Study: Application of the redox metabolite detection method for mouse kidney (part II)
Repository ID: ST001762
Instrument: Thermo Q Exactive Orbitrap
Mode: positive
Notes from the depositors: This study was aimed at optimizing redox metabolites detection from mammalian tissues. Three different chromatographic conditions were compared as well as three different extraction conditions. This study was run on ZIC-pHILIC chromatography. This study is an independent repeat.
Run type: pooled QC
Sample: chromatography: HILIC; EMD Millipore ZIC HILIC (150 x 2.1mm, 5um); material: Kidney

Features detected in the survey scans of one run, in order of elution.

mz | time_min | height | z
582.592 | 9.25 | 4.9e5 | -
395.069 | 9.25 | 4.5e5 | -
731.276 | 9.25 | 3.0e5 | -
524.058 | 9.25 | 2.8e5 | -
263.087 | 9.25 | 1.3e5 | -
101.071 | 9.27 | 8.5e5 | -
209.077 | 9.27 | 4.7e5 | -
336.119 | 9.27 | 3.9e5 | -
307.150 | 9.27 | 2.8e5 | -
478.108 | 9.27 | 2.3e5 | -
73.902 | 9.29 | 4.1e5 | -
124.087 | 9.29 | 1.9e5 | -
851.639 | 9.29 | 1.3e5 | -
210.089 | 9.29 | 1.3e5 | -
379.238 | 9.32 | 6.7e5 | -
147.085 | 9.32 | 4.4e5 | -
428.037 | 9.32 | 3.5e5 | -
225.123 | 9.32 | 3.3e5 | -
301.114 | 9.32 | 2.9e5 | -
737.614 | 9.32 | 1.9e5 | -
800.122 | 9.32 | 1.7e5 | -
361.366 | 9.32 | 9.7e4 | -
147.072 | 9.34 | 8.6e5 | -
190.071 | 9.34 | 7.7e5 | -
102.128 | 9.34 | 3.4e5 | -
251.185 | 9.34 | 2.8e5 | -
147.067 | 9.34 | 2.7e5 | -
543.072 | 9.34 | 2.6e5 | -
320.053 | 9.34 | 2.1e5 | -
117.102 | 9.34 | 1.5e5 | -
143.118 | 9.34 | 1.3e5 | -
233.915 | 9.34 | 8.7e4 | -
121.966 | 9.34 | 8.2e4 | -
173.092 | 9.37 | 4.8e5 | -
811.113 | 9.37 | 4.2e5 | -
116.034 | 9.37 | 2.1e5 | -
460.194 | 9.37 | 1.6e5 | -
748.605 | 9.37 | 1.1e5 | -
256.264 | 9.37 | 8.0e4 | -
169.058 | 9.39 | 8.1e5 | -
342.141 | 9.39 | 7.1e5 | 1
186.087 | 9.39 | 5.8e5 | -
277.139 | 9.39 | 5.5e5 | -
267.097 | 9.39 | 3.6e5 | -
172.115 | 9.39 | 2.9e5 | -
276.155 | 9.39 | 2.6e5 | -
242.113 | 9.39 | 1.9e5 | -
268.085 | 9.39 | 1.7e5 | -
146.045 | 9.39 | 1.7e5 | -
87.055 | 9.39 | 1.3e5 | -
415.212 | 9.39 | 1.3e5 | -
193.054 | 9.39 | 1.2e5 | -
257.998 | 9.39 | 1.1e5 | -
156.029 | 9.39 | 1.1e5 | -
244.165 | 9.39 | 1.0e5 | -
482.406 | 9.39 | 1.0e5 | -
237.196 | 9.39 | 9.1e4 | -
364.064 | 9.39 | 8.4e4 | -
127.087 | 9.39 | 8.2e4 | -
306.300 | 9.39 | 7.0e4 | -
230.113 | 9.42 | 8.2e5 | -
537.042 | 9.42 | 3.1e5 | -
403.233 | 9.42 | 2.8e5 | -
436.342 | 9.42 | 2.8e5 | -
272.171 | 9.42 | 2.6e5 | -
822.687 | 9.42 | 2.3e5 | -
359.061 | 9.42 | 1.5e5 | -
374.063 | 9.42 | 1.5e5 | -
183.078 | 9.42 | 1.4e5 | -
369.429 | 9.42 | 1.3e5 | -
473.120 | 9.42 | 1.1e5 | -
332.005 | 9.42 | 1.1e5 | -
399.347 | 9.42 | 1.1e5 | -
191.103 | 9.42 | 1.0e5 | -
432.238 | 9.42 | 8.2e4 | -
226.180 | 9.42 | 7.8e4 | -
326.108 | 9.44 | 6.9e5 | 1
146.980 | 9.44 | 6.7e5 | -
155.043 | 9.44 | 5.0e5 | -
237.108 | 9.44 | 4.6e5 | -
221.113 | 9.44 | 3.0e5 | -
337.143 | 9.44 | 2.6e5 | -
221.003 | 9.44 | 1.9e5 | -
480.084 | 9.44 | 1.7e5 | -
313.114 | 9.44 | 1.7e5 | -
371.316 | 9.44 | 1.5e5 | -
185.032 | 9.44 | 1.3e5 | -
147.113 | 9.44 | 1.2e5 | -
278.125 | 9.44 | 1.2e5 | -
448.291 | 9.44 | 1.0e5 | -
255.095 | 9.47 | 4.4e5 | -
232.043 | 9.47 | 4.4e5 | -
348.090 | 9.47 | 4.1e5 | -
169.986 | 9.47 | 3.9e5 | -
407.269 | 9.47 | 3.2e5 | -
356.156 | 9.47 | 3.1e5 | -
291.155 | 9.47 | 3.1e5 | -
191.066 | 9.47 | 2.6e5 | -
214.032 | 9.47 | 2.5e5 | -
290.087 | 9.47 | 2.2e5 | -
